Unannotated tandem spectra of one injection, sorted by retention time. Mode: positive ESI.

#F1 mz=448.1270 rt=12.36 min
idx	peak_mz	Height
1	141.9825	88
2	224.9647	53
3	266.9763	105
4	292.9822	72
5	305.9876	60
6	306.9947	46
7	320.0005	52
8	364.1018	108
9	388.1031	121
10	390.0849	146
11	406.1148	999
12	407.1179	210
13	408.1129	124

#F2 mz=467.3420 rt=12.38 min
idx	peak_mz	Height
1	104.9430	10
2	116.0569	41
3	142.9488	7
4	172.1197	52
5	185.1658	9
6	190.0723	8
7	269.1192	12
8	279.1179	12
9	323.2250	172
10	323.3881	7
11	324.2331	20
12	428.0984	7
13	467.3436	999

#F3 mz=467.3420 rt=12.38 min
idx	peak_mz	Height
1	94.0717	11
2	116.0558	19
3	149.0300	9
4	172.1174	50
5	265.1843	10
6	267.1224	14
7	283.1861	7
8	323.2240	154
9	324.2283	28
10	386.1878	9
11	467.3429	999

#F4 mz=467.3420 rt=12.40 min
idx	peak_mz	Height
1	116.0564	55
2	128.1507	5
3	149.0276	35
4	172.1193	35
5	265.1848	6
6	274.0370	7
7	294.0054	8
8	304.0513	9
9	310.0292	5
10	323.2245	132
11	324.2292	24
12	325.2415	7
13	383.2923	8
14	385.1873	7
15	467.3430	999

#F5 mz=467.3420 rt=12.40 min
idx	peak_mz	Height
1	116.0545	30
2	119.0003	6
3	121.0324	6
4	149.0279	15
5	150.0295	7
6	156.0297	6
7	172.1219	27
8	178.0238	5
9	185.1581	11
10	191.9726	5
11	220.9867	5
12	267.1231	6
13	281.1760	6
14	286.0437	8
15	288.0230	9
16	309.9868	8
17	319.9896	5
18	321.9940	12
19	323.2280	120
20	324.2304	30
21	336.0194	6
22	337.0308	7
23	385.1806	12
24	467.3422	999

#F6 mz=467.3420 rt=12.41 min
idx	peak_mz	Height
1	91.0565	6
2	116.0549	33
3	149.0279	34
4	169.0091	6
5	172.1189	31
6	173.0131	9
7	265.1721	6
8	267.1238	11
9	272.0173	6
10	274.0496	6
11	281.1732	7
12	286.0338	8
13	288.0232	6
14	307.9874	11
15	309.9928	10
16	315.1103	9
17	319.9853	7
18	321.9888	12
19	323.2262	144
20	324.2274	19
21	336.0137	14
22	338.0266	8
23	364.0515	9
24	409.4976	8
25	467.3426	999

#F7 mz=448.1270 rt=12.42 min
idx	peak_mz	Height
1	141.9824	83
2	266.9772	84
3	292.9814	64
4	305.9884	52
5	306.9959	56
6	364.1043	141
7	388.1035	109
8	390.0854	135
9	406.1151	999
10	407.1175	233
11	408.1125	132

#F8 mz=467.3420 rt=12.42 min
idx	peak_mz	Height
1	116.0558	34
2	149.0277	39
3	172.1171	14
4	212.0649	7
5	235.0748	8
6	244.0270	9
7	272.0537	8
8	275.0432	7
9	279.1153	9
10	286.0310	22
11	288.0301	8
12	301.0841	9
13	302.0376	10
14	308.9964	12
15	309.9886	13
16	320.0009	15
17	321.9867	16
18	323.2245	162
19	323.2820	8
20	324.2326	31
21	333.8365	7
22	341.2300	8
23	374.3057	7
24	376.6582	7
25	467.3437	999

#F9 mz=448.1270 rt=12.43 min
idx	peak_mz	Height
1	141.9814	63
2	224.9660	49
3	266.9785	84
4	292.9830	56
5	305.9861	63
6	306.9950	55
7	320.0022	50
8	364.1021	114
9	388.1042	97
10	390.0845	129
11	406.1144	999
12	407.1165	215
13	408.1112	121

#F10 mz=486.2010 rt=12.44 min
idx	peak_mz	Height
1	57.0709	40
2	116.0555	504
3	117.0568	49
4	161.1340	41
5	172.1201	590
6	173.1193	65
7	203.1469	213
8	204.1517	48
9	219.1789	999
10	220.1778	98

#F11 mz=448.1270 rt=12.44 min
idx	peak_mz	Height
1	141.9831	73
2	224.9655	42
3	266.9773	83
4	292.9796	56
5	305.9906	45
6	306.9972	60
7	320.0048	51
8	364.1028	123
9	388.1022	87
10	390.0863	146
11	406.1146	999
12	407.1177	213
13	408.1125	101

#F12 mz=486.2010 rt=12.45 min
idx	peak_mz	Height
1	116.0570	684
2	120.0900	47
3	172.1197	560
4	173.1208	103
5	189.1292	45
6	203.1467	245
7	204.1544	42
8	219.1793	999
9	220.1842	119

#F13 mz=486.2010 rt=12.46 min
idx	peak_mz	Height
1	116.0562	565
2	117.0603	49
3	118.0503	52
4	172.1186	676
5	173.1142	74
6	203.1478	205
7	219.1796	999

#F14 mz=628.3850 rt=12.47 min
idx	peak_mz	Height
1	134.0638	253
2	136.0427	544
3	404.1312	999
4	405.1342	179
5	516.2574	594
6	517.2627	166
7	628.3842	481

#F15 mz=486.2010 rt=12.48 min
idx	peak_mz	Height
1	116.0563	999
2	117.0585	96
3	129.0719	41
4	142.1641	75
5	172.1192	655
6	173.1245	152
7	186.1378	68
8	203.1484	237
9	219.1788	552
10	220.1800	49
11	226.1589	86
12	372.3267	42
13	390.0810	52

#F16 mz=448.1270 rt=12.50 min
idx	peak_mz	Height
1	141.9823	72
2	224.9671	42
3	266.9776	100
4	292.9812	74
5	305.9883	53
6	320.0032	52
7	334.0179	43
8	364.1011	114
9	388.1019	91
10	390.0866	133
11	406.1154	999
12	407.1177	209
13	408.1133	106

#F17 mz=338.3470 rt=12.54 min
idx	peak_mz	Height
1	88.0783	137
2	102.0948	102
3	256.2694	999
4	257.2720	169

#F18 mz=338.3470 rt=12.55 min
idx	peak_mz	Height
1	88.0793	145
2	102.0946	112
3	256.2693	999
4	257.2715	184

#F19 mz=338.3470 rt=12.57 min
idx	peak_mz	Height
1	88.0788	139
2	102.0944	112
3	256.2692	999
4	257.2719	157

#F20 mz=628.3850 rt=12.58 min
idx	peak_mz	Height
1	134.0638	265
2	136.0429	586
3	248.1704	52
4	404.1306	999
5	405.1341	212
6	516.2573	605
7	517.2595	160
8	628.3846	468

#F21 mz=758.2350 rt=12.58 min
idx	peak_mz	Height
1	73.0498	67
2	147.0692	348
3	149.0494	221
4	207.0367	160
5	221.0892	311
6	265.0246	47
7	267.0060	110
8	281.0569	999
9	282.0580	200
10	283.0546	72
11	299.0675	50
12	324.9924	54
13	326.9725	261
14	327.9726	52
15	341.0245	490
16	342.0248	117
17	343.0217	54
18	355.0775	78
19	415.0458	88

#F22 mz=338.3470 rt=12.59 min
idx	peak_mz	Height
1	88.0790	117
2	102.0947	84
3	256.2690	999
4	257.2720	142

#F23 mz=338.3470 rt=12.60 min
idx	peak_mz	Height
1	83.0900	43
2	88.0774	156
3	95.0875	62
4	102.0948	80
5	134.1010	47
6	256.2691	999
7	257.2733	169

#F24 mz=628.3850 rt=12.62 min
idx	peak_mz	Height
1	134.0639	284
2	136.0428	546
3	248.1704	47
4	404.1314	999
5	405.1346	211
6	516.2579	625
7	517.2610	175
8	628.3858	471

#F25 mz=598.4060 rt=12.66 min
idx	peak_mz	Height
1	388.1121	5
2	598.4045	999

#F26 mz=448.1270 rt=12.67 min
idx	peak_mz	Height
1	141.9816	77
2	248.9661	42
3	266.9774	90
4	292.9806	70
5	305.9892	43
6	306.9949	52
7	320.0031	46
8	364.1029	135
9	388.1031	95
10	390.0835	151
11	406.1149	999
12	407.1170	201
13	408.1118	141

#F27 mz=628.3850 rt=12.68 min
idx	peak_mz	Height
1	134.0638	278
2	136.0430	507
3	404.1307	999
4	405.1343	203
5	516.2580	583
6	517.2623	175
7	628.3849	471

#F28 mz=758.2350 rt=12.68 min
idx	peak_mz	Height
1	73.0499	63
2	147.0697	337
3	149.0490	200
4	207.0373	137
5	221.0891	286
6	222.0909	43
7	265.0256	48
8	267.0060	98
9	281.0570	999
10	282.0570	208
11	283.0546	74
12	299.0669	42
13	324.9925	57
14	326.9726	222
15	327.9727	50
16	341.0242	503
17	342.0264	109
18	343.0207	50
19	355.0770	78
20	415.0431	87

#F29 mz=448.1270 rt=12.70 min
idx	peak_mz	Height
1	141.9813	51
2	224.9648	53
3	266.9786	90
4	292.9816	70
5	305.9916	56
6	306.9943	47
7	364.1033	122
8	388.1041	88
9	390.0863	110
10	406.1145	999
11	407.1183	200
12	408.1123	105

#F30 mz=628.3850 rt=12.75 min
idx	peak_mz	Height
1	134.0635	260
2	136.0426	574
3	248.1701	45
4	404.1305	999
5	405.1333	233
6	516.2574	615
7	517.2609	170
8	628.3839	486

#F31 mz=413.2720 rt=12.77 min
idx	peak_mz	Height
1	81.0718	63
2	88.0327	67
3	97.0695	51
4	108.0920	57
5	116.0570	926
6	122.0676	72
7	136.9965	129
8	147.0663	53
9	159.0923	51
10	166.9834	67
11	170.9992	352
12	171.0115	258
13	172.0302	59
14	172.1149	139
15	189.0194	999
16	189.0322	219
17	189.0501	63
18	190.0279	61
19	190.0381	52
20	224.0554	63
21	229.1351	149
22	242.2569	55
23	244.1644	55
24	292.0033	98
25	300.1768	53
26	301.1466	405
27	302.1457	80
28	316.0179	84
29	319.3167	59
30	321.2771	74
31	324.9868	70
32	326.9732	421
33	328.9771	76
34	354.1559	55
35	399.0037	55
36	413.2734	55

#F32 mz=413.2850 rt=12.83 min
idx	peak_mz	Height
1	116.0581	61
2	171.0077	248
3	189.0198	767
4	252.9681	46
5	301.1450	999
6	302.1484	79
7	326.9713	85

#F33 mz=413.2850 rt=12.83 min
idx	peak_mz	Height
1	73.0488	96
2	73.0630	51
3	107.0944	44
4	116.0543	225
5	168.0067	50
6	171.0097	155
7	187.9860	48
8	189.0209	999
9	230.2437	91
10	250.9839	43
11	251.9787	59
12	265.0292	52
13	267.0131	46
14	269.0063	65
15	301.1483	513
16	302.1377	122

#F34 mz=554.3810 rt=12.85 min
idx	peak_mz	Height
1	113.0577	11
2	116.0555	7
3	208.0074	5
4	231.2456	9
5	243.1277	6
6	258.0442	6
7	300.3638	10
8	310.2444	8
9	311.2941	5
10	330.8911	9
11	370.9124	8
12	372.9032	7
13	383.9816	9
14	393.0961	7
15	411.9440	7
16	449.2536	7
17	470.0346	65
18	471.0323	22
19	472.0279	19
20	479.2536	6
21	512.0427	8
22	513.0391	11
23	554.3800	999

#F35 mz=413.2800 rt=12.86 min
idx	peak_mz	Height
1	73.0482	127
2	88.0226	103
3	105.0699	65
4	116.0577	254
5	121.1066	66
6	171.0066	310
7	172.0170	68
8	172.1219	55
9	177.1641	49
10	189.0206	999
11	201.0390	59
12	222.0179	63
13	230.2491	56
14	250.9709	134
15	250.9839	41
16	252.9673	57
17	266.9959	182
18	268.0048	46
19	269.0110	55
20	270.9792	59
21	281.0587	54
22	301.1423	209
23	301.1590	135
24	327.9699	81
25	371.1622	91
26	413.2773	388

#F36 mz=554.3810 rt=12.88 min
idx	peak_mz	Height
1	135.1204	10
2	172.1193	10
3	214.1147	8
4	215.0148	8
5	251.0941	11
6	271.1495	10
7	283.2823	8
8	349.1344	10
9	361.1924	8
10	389.9173	11
11	414.1369	12
12	415.1526	13
13	428.0302	8
14	428.7328	8
15	470.0345	59
16	470.2591	11
17	470.3177	8
18	471.0249	25
19	472.0193	20
20	472.0445	19
21	512.3593	8
22	513.0406	37
23	514.8708	9
24	554.3781	999

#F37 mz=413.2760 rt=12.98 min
idx	peak_mz	Height
1	73.0484	48
2	88.0211	490
3	97.0682	54
4	105.0795	52
5	109.1023	52
6	116.0586	270
7	128.1383	98
8	144.0841	50
9	147.0654	52
10	156.1516	56
11	161.0474	74
12	163.1569	48
13	164.1531	62
14	168.9880	78
15	172.1249	92
16	185.0272	50
17	189.0198	292
18	201.0328	54
19	208.0695	58
20	213.0405	192
21	226.0540	66
22	234.0458	56
23	247.0328	48
24	249.1621	86
25	288.1905	52
26	296.1615	62
27	326.9720	999
28	327.9742	140
29	328.0003	50
30	329.9420	48
31	371.1675	190
32	372.1836	50
33	373.1520	110
34	378.3011	52
35	397.3976	214
36	398.3166	66

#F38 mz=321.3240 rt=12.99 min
idx	peak_mz	Height
1	67.0564	151
2	69.0722	243
3	77.0430	160
4	79.0562	433
5	81.0727	815
6	82.0776	45
7	83.0905	392
8	84.0901	47
9	85.1067	53
10	91.0575	215
11	92.0610	44
12	93.0730	347
13	95.0882	999
14	96.0928	61
15	97.0693	54
16	97.1038	305
17	105.0737	61
18	107.0894	248
19	109.1058	377
20	111.1202	51
21	121.1070	195
22	123.1166	49
23	135.1209	158
24	248.9944	443
25	249.9933	91
26	265.0251	231
27	266.0261	74
28	267.0055	48
29	281.0578	216
30	282.0500	64
31	303.3087	42

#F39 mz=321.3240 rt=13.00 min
idx	peak_mz	Height
1	67.0573	306
2	69.0723	372
3	70.0766	43
4	77.0434	174
5	79.0581	466
6	80.0599	61
7	81.0724	762
8	82.0775	55
9	83.0891	455
10	91.0572	224
11	93.0737	490
12	95.0884	999
13	96.0926	79
14	97.0694	122
15	97.1039	295
16	98.1081	57
17	105.0759	68
18	107.0895	362
19	109.1045	287
20	111.0818	78
21	111.1205	57
22	121.1061	263
23	123.1209	153
24	135.1196	278
25	149.1363	58
26	205.0205	67
27	248.9946	292
28	249.9826	45
29	250.9865	82
30	265.0270	244
31	281.0574	99

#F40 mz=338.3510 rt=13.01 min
idx	peak_mz	Height
1	105.0738	123
2	107.0895	408
3	108.0906	65
4	109.1043	169
5	110.1035	49
6	111.0843	197
7	114.0944	117
8	114.1321	44
9	121.1048	904
10	122.1082	89
11	123.1202	119
12	125.0995	321
13	128.1111	82
14	128.1458	42
15	135.1207	999
16	136.1244	71
17	139.1163	207
18	142.1232	53
19	142.1622	44
20	149.1361	519
21	153.1323	93
22	156.1784	63
23	163.1518	204
24	167.1487	53
25	170.1936	57
26	177.1663	59
27	184.2082	45
28	240.2746	46
29	254.2890	58
30	280.3045	42
31	296.3367	484
32	297.3408	120
33	303.3097	44
34	321.3211	78
35	338.3486	135

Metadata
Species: Bacillus velezensis and Rhizoctonia solani
Instrument: Xevo G2 Q-Tof
Preparation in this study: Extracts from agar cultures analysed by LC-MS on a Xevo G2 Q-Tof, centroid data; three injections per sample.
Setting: co-culture zone, B. velezensis side
Treatment: co-culture with R. solani
Project: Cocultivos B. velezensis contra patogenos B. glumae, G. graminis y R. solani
